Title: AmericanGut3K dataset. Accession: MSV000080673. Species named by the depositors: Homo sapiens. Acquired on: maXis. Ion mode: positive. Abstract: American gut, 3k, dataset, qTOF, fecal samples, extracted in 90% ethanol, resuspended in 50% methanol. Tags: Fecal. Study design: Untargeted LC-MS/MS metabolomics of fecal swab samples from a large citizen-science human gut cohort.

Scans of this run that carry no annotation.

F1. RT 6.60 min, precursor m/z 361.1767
40-100%: 361.177. 10-40%: 341.249. 0-10%: 180.148; 359.277; 195.124; 255.225; 157.004; 169.119; 258.113; 197.027; 274.938; 151.109; 267.264; 158.963; 271.249; 85.101; 164.924; 358.843.

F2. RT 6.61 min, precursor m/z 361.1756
40-100%: 361.176. 10-40%: 327.182; 342.243. 0-10%: 265.255; 359.261; 252.243; 181.195; 217.117; 95.092; 296.081; 147.114; 225.811; 359.213; 199.077; 205.163; 256.821; 323.235; 251.243; 203.871.

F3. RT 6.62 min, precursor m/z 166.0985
40-100%: 166.100; 124.089. 10-40%: 140.037. 0-10%: 95.089; 126.077.

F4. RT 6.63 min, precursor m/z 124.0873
40-100%: 124.089. 0-10%: 83.064.

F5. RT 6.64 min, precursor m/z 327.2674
40-100%: 282.279; 77.008; 287.141; 325.322; 285.272. 10-40%: 107.053; 154.052; 165.164; 309.269; 95.021; 165.115; 283.096; 325.157; 261.051; 169.103; 147.114; 184.031; 189.025; 250.270.

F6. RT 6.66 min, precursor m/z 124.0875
40-100%: 124.088. 0-10%: 81.073.

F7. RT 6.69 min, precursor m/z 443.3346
40-100%: 443.336. 10-40%: 291.235. 0-10%: 329.209; 371.343; 441.260; 425.275; 321.947; 325.080; 416.355; 295.097; 367.258; 145.071; 438.164; 310.830; 345.015; 80.949; 161.036.

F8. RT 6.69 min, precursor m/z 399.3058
40-100%: 399.303. 10-40%: 379.266. 0-10%: 200.047; 350.140; 74.939; 143.015; 298.963; 363.062; 248.215; 315.189; 269.121; 194.030; 194.990; 363.290; 341.117; 158.936; 250.047.

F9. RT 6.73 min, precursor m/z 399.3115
40-100%: 399.308. 0-10%: 203.922; 340.187; 346.988; 347.847; 288.888; 379.320; 80.951; 273.151; 344.234; 188.926; 223.078; 379.296; 380.320; 397.286.

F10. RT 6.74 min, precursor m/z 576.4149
40-100%: 576.419. 10-40%: 573.327; 386.189; 184.079; 291.225; 519.837; 128.952; 201.078; 315.116; 251.048; 259.004; 173.081; 543.341; 213.167; 411.183; 508.225; 475.290.

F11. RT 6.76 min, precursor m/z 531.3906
40-100%: 531.385. 0-10%: 487.902; 309.212; 512.963; 98.985; 239.098; 475.324; 433.880; 385.989; 335.072; 350.973.

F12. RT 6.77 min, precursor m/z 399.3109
40-100%: 399.310. 0-10%: 379.296; 139.025; 119.833; 376.988; 158.092; 199.072; 397.316; 198.125.

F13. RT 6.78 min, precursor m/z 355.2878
40-100%: 355.284. 10-40%: 331.309; 313.295. 0-10%: 332.305; 230.133; 289.920; 295.280; 105.080; 181.117; 101.049; 131.088; 311.238; 147.084; 127.092; 176.981; 77.008; 165.115; 261.180; 202.018; 220.182; 237.071; 254.140; 336.924.

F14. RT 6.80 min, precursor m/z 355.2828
40-100%: 355.281. 10-40%: 331.304; 313.291; 332.303. 0-10%: 295.285; 97.067; 96.019; 114.075; 227.015; 315.291; 230.136; 127.095; 111.118; 237.210; 339.281; 310.311; 93.037; 331.251; 188.926; 95.015; 77.007; 113.077; 279.232; 255.126; 350.047.

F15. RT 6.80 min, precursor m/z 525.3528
40-100%: 525.354. 10-40%: 327.200; 186.120; 509.408. 0-10%: 422.786; 171.023; 438.668; 401.098; 215.139; 133.089; 381.083; 187.878; 396.942; 272.916; 523.330; 118.094; 273.163; 289.124; 113.133; 117.094; 208.070; 345.150; 371.248; 263.232; 425.817.

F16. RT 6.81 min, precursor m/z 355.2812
40-100%: 355.284. 10-40%: 331.304. 0-10%: 131.090; 332.312; 113.078; 281.944; 99.066; 93.074; 117.073; 129.075; 99.114; 103.041; 114.080; 173.095; 285.170; 148.087; 140.924; 349.305; 194.988; 333.306; 255.087.

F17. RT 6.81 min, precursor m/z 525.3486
40-100%: 525.354. 10-40%: 509.403; 327.203; 117.095; 186.124; 254.728. 0-10%: 100.087; 177.113; 244.167; 504.184; 85.104; 331.207; 355.288; 478.117; 111.118; 242.295; 355.195; 523.342; 155.068; 175.137; 458.227; 516.849; 478.820; 523.612; 470.289.

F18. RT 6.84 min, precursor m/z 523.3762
40-100%: 520.353; 509.408; 383.098; 244.165; 444.917; 113.132; 367.260; 514.357; 442.268; 510.000; 313.210; 420.819; 433.024. 10-40%: 242.290; 394.322; 277.945.

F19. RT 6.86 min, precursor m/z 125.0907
40-100%: 108.057; 83.063.

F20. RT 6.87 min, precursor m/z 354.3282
40-100%: 99.065; 331.297; 314.295. 10-40%: 131.092; 230.144; 313.302; 332.301; 194.014; 135.076; 164.928; 145.107; 113.079; 75.027; 311.271; 333.299; 352.307; 85.049; 236.819; 101.042; 192.964; 235.035; 233.188; 257.159; 319.940; 314.076; 317.205; 329.273; 330.318; 349.306.

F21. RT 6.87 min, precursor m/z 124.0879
40-100%: 124.089. 0-10%: 83.065.

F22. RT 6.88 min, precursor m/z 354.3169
40-100%: 354.317; 313.292; 332.299; 331.307; 131.092. 10-40%: 296.282; 147.083; 117.078; 113.079; 201.140; 270.310; 294.857; 295.211; 79.023; 314.295; 350.303; 90.980; 97.101; 223.139; 93.040; 169.191; 275.225; 324.151; 139.091; 244.963.

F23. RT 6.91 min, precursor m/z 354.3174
40-100%: 331.307; 354.312. 10-40%: 332.306; 117.076; 99.063; 195.211; 352.118; 127.094; 77.007; 83.063; 218.907; 123.068; 85.050; 103.050; 121.047; 131.090; 303.111; 313.280; 149.099; 272.150; 330.197.

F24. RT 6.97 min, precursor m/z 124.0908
40-100%: 124.089. 0-10%: 84.047.

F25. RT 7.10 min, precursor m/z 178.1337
40-100%: 119.051. 10-40%: 160.080; 120.054; 121.083.

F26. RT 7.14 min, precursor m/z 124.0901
40-100%: 124.089. 0-10%: 84.058; 82.068.

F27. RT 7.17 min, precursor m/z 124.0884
40-100%: 124.088. 0-10%: 79.056; 83.062.

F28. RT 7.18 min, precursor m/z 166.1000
40-100%: 166.100; 124.089. 10-40%: 125.074; 83.062. 0-10%: 124.058; 149.085.

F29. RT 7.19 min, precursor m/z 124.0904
40-100%: 124.089. 0-10%: 83.062.

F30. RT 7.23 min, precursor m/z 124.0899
40-100%: 124.088. 0-10%: 107.064; 83.059; 113.964.

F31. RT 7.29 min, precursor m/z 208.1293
40-100%: 165.115; 150.069. 10-40%: 148.094; 168.075; 149.060; 208.127; 124.093; 151.001; 162.073; 164.084. 0-10%: 166.095.

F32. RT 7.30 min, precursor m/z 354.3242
40-100%: 331.304. 10-40%: 313.291; 332.314; 131.088; 89.044; 95.016; 314.306; 147.086. 0-10%: 113.061; 352.177; 114.137; 99.066; 230.143; 310.313; 321.332; 118.139; 151.100; 113.097; 233.032; 331.914; 321.826; 167.184; 338.347; 203.887; 127.096; 295.289; 103.061; 267.249; 352.116.

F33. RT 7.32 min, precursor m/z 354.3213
40-100%: 331.306; 354.322. 10-40%: 332.311; 313.294; 99.063; 101.043; 349.315; 125.135; 314.297; 97.065; 331.919. 0-10%: 115.957; 338.339; 131.090; 111.119; 252.150; 211.038; 85.104; 295.149; 99.121; 246.231; 314.274; 349.278; 316.308; 313.098; 75.030; 85.050; 303.264; 187.122; 350.310; 330.142; 352.213; 97.014.

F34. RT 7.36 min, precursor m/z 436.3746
40-100%: 98.987. 10-40%: 278.813. 0-10%: 385.819; 163.141; 183.098; 375.136; 303.123.

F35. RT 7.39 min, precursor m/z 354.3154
40-100%: 331.303; 332.306. 10-40%: 117.075; 106.087; 131.099; 129.074; 147.086. 0-10%: 127.097; 77.011; 104.063; 99.065; 88.077; 99.122; 231.151; 313.295; 313.238; 336.343; 85.049; 95.018; 170.156; 113.080; 255.298; 159.056; 295.283; 238.213; 276.897; 121.071.

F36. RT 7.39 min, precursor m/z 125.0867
40-100%: 83.064; 84.049.

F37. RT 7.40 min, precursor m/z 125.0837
40-100%: 125.082; 84.047. 10-40%: 83.063; 107.064.

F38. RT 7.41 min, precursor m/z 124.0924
40-100%: 124.089. 0-10%: 107.059; 84.048.

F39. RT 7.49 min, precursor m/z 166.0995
40-100%: 166.097; 124.089. 0-10%: 125.080.

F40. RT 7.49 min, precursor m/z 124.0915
40-100%: 124.088. 0-10%: 83.064; 84.058; 80.048.
